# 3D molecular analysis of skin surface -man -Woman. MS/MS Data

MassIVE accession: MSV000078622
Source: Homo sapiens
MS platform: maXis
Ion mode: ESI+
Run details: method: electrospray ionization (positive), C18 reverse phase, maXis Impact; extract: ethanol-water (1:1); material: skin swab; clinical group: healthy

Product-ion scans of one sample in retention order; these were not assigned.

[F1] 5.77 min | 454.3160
mz,intensity
255.229,100
398.705,49
374.352,48
399.699,47
357.052,46
393.165,46
436.318,46
225.115,46
271.197,46
317.200,45
451.253,45
439.316,44
230.970,43
282.943,42

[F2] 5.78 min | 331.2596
mz,intensity
271.202,100
272.205,46
149.140,10
289.173,9
329.094,9
250.014,9
250.751,9
309.002,9
270.248,9
273.226,8
271.112,7
269.068,7
329.195,7
197.788,7

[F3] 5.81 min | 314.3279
mz,intensity
296.292,100
258.157,18
297.293,17
119.077,13
206.053,12
282.279,12
279.225,11
172.139,10
226.248,10
283.284,10
111.115,10
155.896,10
312.165,9
298.304,9

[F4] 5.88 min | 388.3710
mz,intensity
269.246,100
270.249,42
147.120,26
385.058,25
167.037,23
351.288,23
194.152,22
127.149,20
193.161,20
109.102,20
268.249,20
250.118,19
192.070,19
286.931,19

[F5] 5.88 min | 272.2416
mz,intensity
171.081,100
263.208,51
270.258,49
109.100,47
270.303,45
158.960,37
133.911,29
142.119,25
198.838,5

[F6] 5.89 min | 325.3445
mz,intensity
281.291,100
125.105,61
286.287,37
225.197,29
307.305,27
209.202,23
282.295,23
323.307,23
291.323,23
305.155,23
123.091,22
211.183,22
188.220,21
197.181,21

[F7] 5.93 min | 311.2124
mz,intensity
165.092,100
309.134,89
131.089,65
80.040,56
205.158,56
161.103,55
146.072,54
269.176,53
103.054,52
168.106,51
293.208,51
151.108,49
270.281,46
295.214,46

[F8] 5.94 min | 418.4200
mz,intensity
356.349,100
312.323,97
325.133,86
415.870,69
374.205,62
102.113,59
313.332,56
270.811,55
405.285,55
391.226,53
336.161,52
356.251,52
401.232,52
225.169,49

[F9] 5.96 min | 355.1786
mz,intensity
313.182,100
296.295,59
338.340,58
295.227,50
331.187,36
353.301,36
248.716,25
271.070,25
223.110,25
298.270,24
351.020,24
295.113,22
296.132,22
185.017,22

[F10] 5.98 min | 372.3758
mz,intensity
336.320,100
307.315,57
101.019,55
253.211,50
149.131,48
282.273,47
269.267,45
297.260,44
165.121,41
180.148,41
270.268,41
296.705,41
247.049,40
281.245,39

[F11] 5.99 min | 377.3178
mz,intensity
375.365,100
97.029,79
163.059,71
82.119,50
127.041,42
146.053,42
281.125,39
375.248,36
211.043,35
173.131,34
145.050,33
358.697,31
297.236,30
338.226,29

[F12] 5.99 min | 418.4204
mz,intensity
357.148,100
237.994,88
396.249,85
291.177,78
396.118,74
396.799,72
373.189,71
377.666,67
400.387,65
359.142,62
409.244,62
414.199,62
109.098,61
133.088,61

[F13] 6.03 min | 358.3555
mz,intensity
302.138,100
102.090,98
356.319,97
219.997,89
310.150,87
135.005,86
322.328,78
282.261,75
340.238,75
356.292,73
237.729,71
123.074,70
333.194,68
337.158,68

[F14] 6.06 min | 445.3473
mz,intensity
176.890,100
102.066,98
344.290,89
390.163,89
331.188,87
357.134,84
145.030,82
301.215,82
429.369,82
215.098,80
350.195,80
408.367,80
443.350,78
268.771,76

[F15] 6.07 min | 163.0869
mz,intensity
110.976,100
146.084,85
105.034,79
161.108,76
91.066,66
125.981,59

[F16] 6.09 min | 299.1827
mz,intensity
265.155,100
157.041,81
283.067,81
169.098,78
273.216,75
169.121,71
283.265,71
167.858,70
297.236,70
208.992,68
194.991,67
194.000,65
235.226,65
192.177,63

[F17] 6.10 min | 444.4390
mz,intensity
383.280,100
338.372,85
358.150,81
383.322,81
177.091,75
438.236,73
331.177,71
383.384,68
285.258,66
345.167,66
134.111,65
187.143,65
290.909,65
387.134,63

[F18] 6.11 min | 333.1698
mz,intensity
117.073,100
139.035,79
314.247,79
317.916,77
119.086,71
331.199,69
289.146,67
212.232,66
245.962,66
239.987,64
315.274,62
253.212,57
161.128,56
253.234,56

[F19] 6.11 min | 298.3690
mz,intensity
259.306,100
241.132,91
158.191,90
109.098,88
275.881,85
186.218,81
156.177,79
253.107,76
293.095,72
120.098,69
294.791,69
147.079,67
232.806,65
125.093,62

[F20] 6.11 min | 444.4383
mz,intensity
383.280,100
425.182,73
378.297,60
102.076,59
301.181,59
339.350,59
115.109,58
269.979,58
182.078,56
350.997,56
293.208,53
316.158,53
413.304,53
406.154,52

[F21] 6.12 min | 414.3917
mz,intensity
295.265,100
275.254,99
321.096,60
372.175,57
207.960,55
324.328,55
311.322,52
412.294,51
353.241,49
394.270,48
187.030,47
319.099,46
127.071,44
276.165,44

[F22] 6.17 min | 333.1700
mz,intensity
302.097,100
163.122,88
331.109,85
325.228,79
241.274,76
136.110,75
230.199,66
257.246,64
180.169,61
293.207,58
294.207,58
331.210,57
297.260,54
271.250,52

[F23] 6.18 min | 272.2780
mz,intensity
255.228,100
270.209,60
123.045,57
80.915,56
211.210,54
256.252,46
135.116,44
181.159,44
127.145,43
270.317,40
110.926,37
254.249,37
156.051,36
253.221,36

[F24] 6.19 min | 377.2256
mz,intensity
297.240,100
298.241,25
229.113,13
289.858,11
284.230,11
317.214,10
370.752,10
318.822,8
195.124,8
239.131,8
357.296,8
315.218,7
299.242,7
361.185,7

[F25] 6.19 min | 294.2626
mz,intensity
160.134,100
277.213,16
142.121,15
278.216,13
155.931,10
143.138,9
107.080,9
161.138,9
204.141,9
171.112,9
178.142,9
228.833,9
122.030,8
116.104,8

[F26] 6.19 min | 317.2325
mz,intensity
315.224,100
165.047,31
262.256,31
315.070,29
315.102,28
216.114,24
311.185,22
261.130,21
302.139,21
136.019,20
139.133,20
183.079,20
219.832,20
123.116,20

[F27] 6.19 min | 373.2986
mz,intensity
297.235,100
275.262,67
209.191,50
154.088,49
283.121,41
371.128,37
354.346,37
113.916,36
137.059,36
221.094,36
282.278,36
327.061,36
313.225,34
283.265,31

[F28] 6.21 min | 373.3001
mz,intensity
355.279,100
371.164,93
121.101,59
364.704,57
314.244,55
313.179,53
326.116,52
333.143,52
172.009,51
311.221,47
353.264,44
371.274,44
95.046,43
149.128,42

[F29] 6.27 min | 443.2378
mz,intensity
363.309,100
441.264,62
381.274,54
142.938,47
441.307,43
382.281,39
328.932,33
222.970,28
363.238,28
441.119,28
249.935,28
211.066,26
227.871,25
260.310,25

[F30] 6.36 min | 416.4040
mz,intensity
297.277,100
298.276,31
414.357,30
414.394,18
375.750,15
207.066,12
216.170,12
255.176,12
379.300,12
414.251,12
154.931,11
173.791,11
255.214,10
332.711,10

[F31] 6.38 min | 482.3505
mz,intensity
283.260,100
284.269,34
325.918,20
121.101,18
142.092,18
426.171,18
383.271,18
325.846,17
133.088,16
166.097,16
480.281,16
144.075,16
220.136,15
403.354,15

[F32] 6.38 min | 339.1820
mz,intensity
252.130,100
254.232,100
327.007,98
301.139,93
324.324,87
108.028,78
337.112,75
269.865,73
282.083,73
297.198,73
299.126,69
324.292,67
142.938,65
213.112,62

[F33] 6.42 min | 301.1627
mz,intensity
245.083,100
136.910,88
203.091,88
240.132,86
246.134,81
243.040,78
109.100,73
223.206,64
185.147,62
125.972,61
229.032,56
246.156,56
261.133,55
281.246,55

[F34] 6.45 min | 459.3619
mz,intensity
457.270,100
177.114,47
229.122,45
235.129,44
129.055,44
286.274,42
151.108,41
210.110,41
333.710,41
429.288,41
441.220,41
441.300,40
457.201,39
96.020,38

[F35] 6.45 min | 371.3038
mz,intensity
283.272,100
119.086,80
284.267,80
341.675,77
359.689,77
124.149,71
268.258,71
325.186,71
263.231,69
355.280,69
369.108,68
157.119,65
203.894,65
230.093,65

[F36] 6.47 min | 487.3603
mz,intensity
485.286,100
407.332,74
102.066,31
485.789,28
177.107,20
217.082,15
155.097,15
159.106,14
221.137,14
166.092,13
445.210,13
402.158,13
161.991,11
168.114,11

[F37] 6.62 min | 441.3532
mz,intensity
315.179,100
316.181,44
402.759,43
402.261,43
209.115,40
438.782,40
439.307,37
237.138,31
439.420,30
275.151,26
195.163,26
291.230,26
176.784,25
249.168,25

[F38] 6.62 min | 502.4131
mz,intensity
485.352,100
177.110,96
413.186,86
359.198,83
203.099,81
486.352,80
500.335,79
496.660,76
487.355,73
335.082,68
238.086,66
243.158,66
454.283,63
146.096,60

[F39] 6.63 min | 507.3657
mz,intensity
468.291,100
199.128,87
133.084,83
177.107,75
309.276,65
413.191,65
222.792,63
232.136,60
235.236,60
475.795,60
168.109,58
415.265,58
96.053,56
505.306,55

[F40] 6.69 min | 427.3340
mz,intensity
311.294,100
424.780,31
323.257,19
301.057,18
123.113,17
189.089,17
254.264,16
324.320,16
226.111,16
124.109,16
285.268,16
201.119,15
297.281,15
350.319,15

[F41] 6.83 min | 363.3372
mz,intensity
195.006,100
281.077,37
213.095,30
258.970,22
169.093,20
280.846,19
257.094,19
286.283,19
133.008,18
214.103,18
301.089,18
151.003,17
162.932,17
178.010,16

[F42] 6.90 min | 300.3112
mz,intensity
282.274,100
263.238,99
283.256,87
298.343,86
245.236,63
169.158,61
285.268,61
264.229,57
239.232,54
109.100,52
298.242,49
284.264,48
178.171,47
156.148,46

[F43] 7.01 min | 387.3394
mz,intensity
162.147,100
349.421,100
131.126,97
138.074,93
211.161,86
132.128,79
369.324,76
231.967,74
205.124,71
294.066,71
175.132,69
304.260,67
95.124,66
251.270,64

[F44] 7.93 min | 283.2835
mz,intensity
247.240,100
123.117,98
177.159,91
153.127,81
265.250,78
167.138,74
191.175,74
248.249,64
195.171,60
266.248,57
109.101,55
135.115,55
211.127,55
205.206,54

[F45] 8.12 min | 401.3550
mz,intensity
399.314,100
187.093,68
197.225,65
111.043,60
296.300,50
162.097,46
283.275,45
399.810,40
399.178,39
296.232,38
127.102,36
381.317,36
129.050,36
255.268,34

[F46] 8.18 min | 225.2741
mz,intensity
128.985,100
141.936,96
162.962,88
143.956,84
168.072,82
127.145,80
166.153,78
212.114,76
90.081,73
123.109,71
183.087,71
183.184,29

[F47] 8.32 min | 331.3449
mz,intensity
127.144,100
111.113,65
141.161,60
113.129,54
117.086,50
156.180,41
133.083,40
173.136,37
128.146,35
155.179,35
255.263,34
142.161,33
313.275,33
98.106,32

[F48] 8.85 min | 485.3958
mz,intensity
401.113,100
439.470,100
132.987,96
367.205,94
425.359,88
430.897,77
432.701,77
354.297,75
413.281,75
337.890,63
412.233,63
462.801,63
241.253,62
407.351,60

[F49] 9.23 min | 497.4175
mz,intensity
495.023,100
494.518,52
227.033,50
135.046,42
355.258,35
495.091,35
250.884,31
424.278,30
209.181,27
359.148,26
495.413,26
211.242,25
367.384,24
454.940,24

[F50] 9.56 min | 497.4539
mz,intensity
226.950,100
362.923,93
495.401,83
135.010,64
217.105,57
495.298,56
495.329,50
142.970,49
129.995,48
319.299,48
439.321,45
270.972,44
162.830,43
482.251,43

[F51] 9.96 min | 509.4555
mz,intensity
507.327,100
507.373,64
458.185,50
507.820,38
507.861,36
507.813,34
287.137,33
135.009,32
502.987,32
142.934,31
308.957,29
343.934,27
421.214,25
467.174,25

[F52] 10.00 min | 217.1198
mz,intensity
79.002,100
215.053,80
164.976,75

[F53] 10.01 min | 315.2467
mz,intensity
245.062,100
135.003,76
257.181,67
287.708,60

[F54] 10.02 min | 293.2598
mz,intensity
160.132,100
142.124,41
161.135,17
291.228,17
140.102,13
99.958,12
226.953,11
154.885,10
206.820,10
162.127,10
220.195,10
206.060,8
274.218,7
160.036,5

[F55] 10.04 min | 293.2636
mz,intensity
160.131,100
160.155,11
161.137,9
142.126,9
269.068,8
158.963,8
140.105,8
281.048,8
132.987,7
226.940,7
276.139,7
214.885,7
262.130,7
122.058,7

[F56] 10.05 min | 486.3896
mz,intensity
483.277,100
135.000,95
484.411,93
484.113,80
399.225,76
477.841,76
158.960,75
395.448,75
265.956,73
284.958,73
416.994,73
468.422,73
400.964,70
362.919,68

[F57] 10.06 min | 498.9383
mz,intensity
226.951,100
362.922,29
497.269,27
467.937,25
441.284,24
131.089,23
496.311,21
158.958,19
187.887,18
296.938,17
364.047,17
455.315,16
458.949,16
433.874,13

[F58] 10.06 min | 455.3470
mz,intensity
239.015,100
419.242,85
270.973,71
452.271,69
182.969,66
451.366,66
367.324,56
385.153,56
275.053,54
393.331,54
433.289,54
219.151,53
411.241,51
452.361,47

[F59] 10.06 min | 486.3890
mz,intensity
445.983,100
158.963,76
455.314,76
226.938,71
265.967,71
352.909,68
204.085,66
468.415,64
483.343,64
285.272,61
266.100,58
134.996,56
372.268,56
447.291,51

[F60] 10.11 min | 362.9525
mz,intensity
158.962,100
226.949,84
361.156,35
250.081,32
174.793,29
295.948,26
320.855,26
194.991,23
320.256,23
360.173,23
229.008,22
226.800,18
360.365,16
